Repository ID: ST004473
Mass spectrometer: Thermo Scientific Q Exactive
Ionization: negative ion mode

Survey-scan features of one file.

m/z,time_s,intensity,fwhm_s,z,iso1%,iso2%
593.174,835,9.8e4,10,-,-,-
615.156,835,9.3e4,12,-,-,-
95.010,835,6.3e4,7,-,-,-
471.085,835,6.3e4,10,-,-,-
320.048,835,5.4e4,19,-,-,-
453.075,835,4.7e4,10,-,-,-
472.208,835,4.5e4,12,-,-,-
352.146,837,3.2e5,12,-,-,-
389.126,837,1.5e5,10,-,-,-
435.153,837,1.4e5,12,-,-,-
335.139,837,1.4e5,12,-,-,-
458.192,837,8.4e4,10,-,-,-
375.132,837,7.2e4,12,-,-,-
88.998,837,5.9e4,34,-,-,-
495.174,837,4.7e4,13,-,-,-
391.123,837,4.4e4,12,-,-,-
418.149,837,4.2e4,9,-,-,-
355.154,837,4.0e4,12,-,-,-
130.061,838,6.2e4,58,-,-,-
251.076,838,4.1e4,12,-,-,-
116.112,840,4.7e4,76,-,-,-
106.041,841,2.3e5,9,-,-,-
107.036,841,4.8e4,19,-,-,-
194.820,842,3.7e4,23,-,-,-
95.010,845,9.9e4,16,-,-,-
94.951,853,1.0e5,28,-,-,-
156.999,853,1.0e5,45,-,-,-
140.012,856,3.9e4,50,-,-,-
141.071,859,6.7e4,15,-,-,-
130.135,859,5.6e4,15,-,-,-
89.051,859,5.4e4,15,-,-,-
116.112,859,3.7e4,13,-,-,-
154.941,862,3.7e4,25,-,-,-
313.172,863,2.2e5,13,-,-,-
156.999,863,9.9e4,16,-,-,-
121.014,863,6.4e4,36,-,-,-
244.130,869,5.7e4,12,-,-,-
141.071,870,5.7e4,9,-,-,-
89.052,870,4.1e4,9,-,-,-
155.947,872,8.7e4,94,-,-,-
96.985,873,6.5e4,153,-,-,-
94.951,876,1.1e5,29,-,-,-
154.940,876,3.9e4,41,-,-,-
96.976,879,1.2e5,136,-,-,-
130.061,879,6.7e4,48,-,-,-
156.999,881,8.9e4,7,-,-,-
196.994,885,2.5e5,110,-,-,-
178.984,885,3.8e4,92,-,-,-
156.999,886,1.0e5,9,-,-,-
140.964,886,4.6e4,10,-,-,-
88.998,886,3.7e4,9,-,-,-
232.925,888,1.5e5,89,-,-,-
95.010,888,1.1e5,55,-,-,-
156.944,888,5.8e4,89,-,-,-
155.063,888,4.0e4,89,-,-,-
341.178,889,1.5e5,15,-,-,-
156.999,894,1.1e5,9,-,-,-
140.963,898,8.0e4,14,-,-,-
245.097,900,3.7e5,5,-,-,-
389.291,900,1.7e5,5,-,-,-
184.092,900,1.7e5,6,-,-,-
326.111,900,1.4e5,6,-,-,-
123.048,900,1.3e5,5,-,-,-
184.073,900,1.1e5,5,-,-,-
243.110,900,9.9e4,5,-,-,-
417.323,900,9.7e4,5,-,-,-
147.045,900,6.4e4,5,-,-,-
212.068,900,6.2e4,5,-,-,-
116.035,901,1.3e5,27,-,-,-
188.939,901,8.0e4,109,-,-,-
104.054,901,4.3e4,215,-,-,-
181.010,902,2.8e5,150,-,-,-
313.172,902,1.9e5,21,-,-,-
232.979,902,1.7e5,99,-,-,-
173.957,902,1.5e5,96,1,16,-
174.955,902,1.0e5,94,-,-,-
134.973,902,6.0e4,107,-,-,-
336.899,902,5.5e4,88,-,-,-
208.935,902,6.4e4,87,-,-,-
165.050,902,5.3e4,212,-,-,-
201.020,902,3.9e4,39,-,-,-
258.921,903,5.0e4,99,-,-,-
340.924,903,4.5e4,97,-,-,-
286.974,903,4.0e4,50,-,-,-
121.014,904,6.7e4,6,-,-,-
194.940,904,4.9e4,48,-,-,-
156.999,904,9.4e4,4,-,-,-
143.916,905,8.0e4,4,-,-,-
100.986,906,1.0e5,124,-,-,-
156.999,907,1.1e5,4,-,-,-
198.954,907,7.6e4,123,-,-,-
95.010,908,1.1e5,6,-,-,-
141.071,908,7.7e4,6,-,-,-
144.975,908,6.1e4,116,-,-,-
130.135,908,5.0e4,6,-,-,-
116.035,909,1.2e5,12,-,-,-
276.932,911,4.7e4,108,-,-,-
176.984,911,1.2e5,118,-,-,-
254.961,911,5.4e4,104,-,-,-
162.960,912,1.3e5,111,-,-,-
156.999,912,1.1e5,7,-,-,-
94.951,912,1.1e5,5,-,-,-
121.014,914,5.2e4,3,-,-,-
94.951,916,1.1e5,9,-,-,-
88.998,916,5.4e4,16,-,-,-
154.940,916,3.9e4,41,-,-,-
121.014,917,6.4e4,6,-,-,-
156.999,917,1.0e5,9,-,-,-
94.951,918,9.4e4,4,-,-,-
95.010,921,1.0e5,19,-,-,-
140.963,922,8.2e4,14,-,-,-
116.035,923,1.0e5,4,-,-,-
116.035,926,1.1e5,3,-,-,-
156.999,927,9.8e4,4,-,-,-
121.014,929,5.9e4,5,-,-,-
156.999,932,9.8e4,6,-,-,-
228.932,933,8.7e4,106,-,-,-
270.943,933,6.5e4,101,-,-,-
101.981,933,6.7e4,43,-,-,-
99.009,933,3.7e4,4,-,-,-
121.014,934,5.6e4,9,-,-,-
116.035,935,1.1e5,9,-,-,-
116.035,938,1.0e5,3,-,-,-
156.999,938,8.6e4,4,-,-,-
204.971,939,1.7e5,110,-,-,-
141.070,939,8.5e4,9,-,-,-
143.991,940,1.3e5,45,-,-,-
246.981,942,9.5e4,52,-,-,-
121.014,943,4.9e4,3,-,-,-
145.971,943,4.2e4,43,-,-,-
140.964,946,8.6e4,9,-,-,-
94.951,946,8.4e4,8,-,-,-
313.931,947,1.7e5,58,-,-,-
116.035,948,1.2e5,6,-,-,-
123.989,948,4.9e4,48,-,-,-
141.071,948,7.7e4,13,-,-,-
247.990,949,4.2e4,22,-,-,-
95.010,950,7.6e4,3,-,-,-
121.014,951,5.1e4,6,-,-,-
89.052,953,6.1e4,19,-,-,-
237.950,953,8.2e4,51,-,-,-
88.998,954,6.4e4,10,-,-,-
282.958,954,6.4e4,23,-,-,-
121.014,954,4.8e4,2,-,-,-
130.040,954,4.7e4,28,-,-,-
116.035,954,1.2e5,3,-,-,-
226.103,955,4.7e4,242,-,-,-
222.135,956,4.3e5,19,-,-,-
116.934,956,4.2e4,110,-,-,-
114.936,956,8.9e4,116,-,-,-
260.976,956,7.9e4,28,-,-,-
161.914,956,6.8e4,23,-,-,-
121.014,956,4.3e4,2,-,-,-
505.989,957,4.8e4,50,-,-,-
99.926,957,1.9e5,17,-,-,-
116.035,957,1.3e5,4,-,-,-
98.972,957,9.9e4,41,-,-,-
143.916,957,9.6e4,3,-,-,-
147.030,957,4.7e4,68,-,-,-
200.955,957,4.6e4,24,-,-,-
88.988,959,9.6e4,37,-,-,-
95.010,959,7.9e4,6,-,-,-
141.070,959,6.9e4,16,-,-,-
223.138,959,4.5e4,18,-,-,-
89.051,959,6.5e4,16,-,-,-
294.994,959,5.6e4,49,-,-,-
130.135,959,4.8e4,38,-,-,-
278.932,959,4.2e4,27,-,-,-
116.035,961,1.3e5,3,-,-,-
99.009,961,5.0e4,63,-,-,-
111.009,962,1.3e5,51,-,-,-
141.071,962,4.9e4,6,-,-,-
121.014,962,4.1e4,6,-,-,-
181.947,963,7.0e4,50,-,-,-
202.026,963,4.8e4,93,-,-,-
238.911,964,3.9e4,31,-,-,-
96.939,964,2.0e5,11,-,-,-
78.936,964,6.7e4,10,-,-,-
116.035,965,1.2e5,4,-,-,-
130.061,968,8.3e4,73,-,-,-
116.035,969,1.4e5,7,-,-,-
78.981,969,7.7e4,9,-,-,-
97.000,969,2.3e5,5,-,-,-
159.965,972,1.5e5,43,-,-,-
198.918,973,9.8e4,41,-,-,-
336.888,973,8.8e4,40,-,-,-
121.014,973,4.1e4,4,-,-,-
97.000,974,2.0e5,5,-,-,-
94.951,974,8.0e4,4,-,-,-
298.932,974,5.1e4,49,-,-,-
396.854,974,4.2e4,41,-,-,-
216.929,975,3.7e5,42,-,-,-
292.924,975,1.3e5,32,-,-,-
276.895,975,8.3e4,45,-,-,-
434.865,975,4.0e4,30,-,-,-
314.906,976,1.4e5,38,-,-,-
454.839,976,4.9e4,33,-,-,-
278.950,976,4.8e4,36,-,-,-
254.959,976,3.8e4,38,-,-,-
96.939,977,2.7e5,16,-,-,-
